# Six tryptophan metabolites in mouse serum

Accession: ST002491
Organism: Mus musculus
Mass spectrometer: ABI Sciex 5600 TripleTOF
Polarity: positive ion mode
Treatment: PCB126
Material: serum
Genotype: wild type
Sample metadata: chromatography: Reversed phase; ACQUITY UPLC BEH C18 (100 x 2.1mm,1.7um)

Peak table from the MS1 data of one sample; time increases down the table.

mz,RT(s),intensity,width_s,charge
191.938,10,1.2e2,43,-
253.910,10,5.7e1,14,-
209.079,10,5.0e1,24,-
358.199,12,9.5e1,40,-
315.844,12,6.7e1,17,-
353.836,14,1.2e2,24,-
519.140,14,1.1e2,17,-
103.956,14,9.6e1,17,-
547.348,14,9.0e1,14,-
153.091,14,5.5e1,38,-
253.838,17,1.8e2,21,-
245.099,17,1.6e2,14,-
371.316,17,1.4e2,33,-
369.189,17,1.4e2,21,-
231.160,17,1.3e2,19,-
153.128,17,9.2e1,12,-
94.964,17,7.3e1,12,-
86.993,17,7.0e1,14,-
338.219,19,8.6e1,26,-
87.044,19,5.1e1,17,-
185.985,22,8.7e1,36,-
234.862,22,6.3e1,14,-
445.237,26,1.6e2,10,-
239.162,26,1.1e2,21,-
234.946,26,8.8e1,36,-
403.822,26,8.1e1,24,-
150.931,26,7.8e1,14,-
164.921,26,7.4e1,14,-
127.975,26,6.1e1,24,-
134.942,26,5.2e1,12,-
413.266,29,3.0e2,38,-
327.175,29,2.8e2,14,-
145.035,29,2.0e2,10,-
296.862,29,1.7e2,29,-
505.333,29,1.6e2,24,-
283.264,29,1.4e2,33,-
390.255,29,1.3e2,26,-
219.900,29,1.2e2,19,-
332.211,29,1.2e2,40,-
281.901,29,8.2e1,21,-
356.072,29,7.7e1,21,-
203.921,29,7.4e1,26,-
241.070,33,7.2e1,24,-
392.817,36,1.5e2,21,-
308.207,36,1.5e2,21,-
263.864,36,1.0e2,31,-
473.269,36,9.6e1,29,-
253.181,36,9.3e1,19,-
155.972,36,8.9e1,17,-
454.304,36,8.2e1,24,-
80.049,36,7.2e1,45,-
261.130,36,7.1e1,21,-
569.389,36,6.5e1,24,-
315.142,36,6.5e1,24,-
293.198,38,2.2e2,36,-
533.329,38,1.8e2,24,-
360.207,38,1.6e2,33,-
175.977,38,1.1e2,10,-
144.959,38,1.1e2,36,-
86.992,38,9.9e1,21,-
228.090,38,9.6e1,14,-
290.890,38,8.1e1,17,-
355.110,38,7.4e1,36,-
330.845,38,7.2e1,14,-
223.062,38,7.0e1,10,-
111.967,38,6.7e1,21,-
81.069,38,5.0e1,33,-
309.228,41,2.4e2,36,-
286.283,41,1.3e2,21,-
210.927,41,1.1e2,14,-
279.180,41,8.1e1,19,-
137.058,41,5.4e1,10,-
229.105,45,1.0e2,17,-
194.117,48,9.8e2,10,-
171.098,48,1.2e2,14,-
258.141,48,1.1e2,24,-
460.262,48,9.8e1,19,-
351.238,50,3.7e2,12,-
475.284,50,3.1e2,12,-
415.230,50,2.6e2,12,-
306.894,50,2.3e2,14,-
329.158,50,2.2e2,36,-
129.957,50,8.0e1,40,-
274.170,52,2.4e2,10,-
371.206,52,2.2e2,36,-
272.153,52,1.5e2,21,-
432.265,52,1.5e2,21,-
547.348,52,1.2e2,19,-
169.985,64,1.4e3,10,-
496.847,69,1.4e3,7,-
211.069,74,1.5e3,12,-
65.994,76,8.7e2,12,-
84.081,76,3.0e2,17,-
556.135,79,8.7e2,12,-
219.098,79,6.9e2,14,-
135.002,81,1.2e3,17,-
477.071,81,5.4e2,12,-
389.252,81,5.2e2,19,-
426.010,83,1.1e3,12,-
164.921,83,9.2e2,31,-
231.010,83,7.9e2,19,-
331.210,83,7.2e2,52,-
431.264,83,4.0e2,17,-
131.929,83,3.1e2,19,-
323.005,86,2.1e3,17,-
98.984,86,1.0e3,26,-
142.939,86,9.5e2,12,-
231.987,86,7.4e2,14,-
344.984,86,4.4e2,21,-
206.994,88,5.6e2,17,-
271.150,88,5.2e2,17,-
382.018,88,4.8e2,26,-
338.030,88,4.7e2,14,-
359.206,88,4.5e2,10,-
294.006,88,3.6e2,14,-
262.887,88,3.5e2,12,-
329.193,90,4.8e2,38,-
185.984,90,3.6e2,17,-
489.302,90,3.1e2,12,-
409.279,90,2.8e2,21,-
177.991,93,7.6e2,21,-
273.167,93,7.2e2,50,-
226.955,93,6.2e2,14,-
334.961,93,5.0e2,26,-
402.009,93,4.4e2,19,-
185.029,93,2.9e2,12,-
155.028,93,2.7e2,12,-
156.075,93,2.4e2,12,-
314.123,93,2.1e2,14,-
276.120,93,1.9e2,17,-
324.013,95,1.5e3,26,-
301.009,95,1.0e3,19,-
373.096,95,5.2e2,10,-
389.248,95,4.6e2,14,-
157.034,95,2.5e2,12,-
205.987,98,2.1e3,26,-
316.985,98,1.5e3,14,-
332.958,98,1.3e3,33,-
331.952,98,1.1e3,12,-
309.049,98,9.8e2,26,-
293.071,98,5.3e2,17,-
72.936,98,2.6e2,12,-
140.987,98,2.3e2,14,-
219.018,100,1.2e3,21,-
234.987,100,1.2e3,21,-
236.995,100,6.9e2,17,-
113.963,100,6.4e2,69,-
257.247,100,5.8e2,24,-
110.975,100,4.8e2,24,-
188.984,100,4.8e2,12,-
257.136,100,4.6e2,21,-
190.964,100,4.5e2,17,-
407.016,100,4.4e2,21,-
201.006,100,4.3e2,14,-
113.020,100,4.1e2,17,-
159.013,100,3.2e2,17,-
318.980,100,2.9e2,12,-
128.985,100,2.7e2,17,-
343.914,100,2.7e2,19,-
110.010,100,2.6e2,19,-
265.022,100,2.0e2,12,-
291.987,102,8.5e2,33,-
152.054,102,3.4e2,17,-
201.956,102,2.7e2,31,-
134.035,102,2.6e2,10,-
113.034,105,2.2e3,10,-
326.057,105,1.9e3,7,-
657.122,105,1.3e3,24,-
318.068,105,1.2e3,14,-
352.009,105,1.1e3,14,-
304.149,105,9.3e2,10,1
361.003,105,6.2e2,17,-
359.204,105,4.4e2,95,-
313.159,105,3.5e2,21,-
453.304,105,3.0e2,19,-
139.002,105,2.9e2,14,-
60.044,105,2.0e2,31,-
130.049,107,2.1e3,10,-
380.003,107,1.0e3,12,-
387.008,107,1.0e3,10,-
339.154,107,7.0e2,7,-
389.252,107,4.9e2,19,-
337.045,107,4.6e2,17,-
335.126,107,4.1e2,24,-
372.102,107,3.9e2,38,-
329.964,107,2.2e2,17,-
319.982,109,1.6e3,12,-
428.081,109,9.1e2,31,-
326.086,109,8.6e2,7,-
353.016,109,7.7e2,10,-
189.955,109,7.4e2,14,-
73.028,109,7.1e2,10,-
292.981,109,6.1e2,10,-
156.980,109,6.0e2,10,-
217.950,109,4.7e2,10,-
363.972,109,4.6e2,10,-
55.017,109,4.4e2,10,-
351.236,109,4.4e2,12,-
287.979,109,3.7e2,17,-
162.997,112,1.4e3,12,-
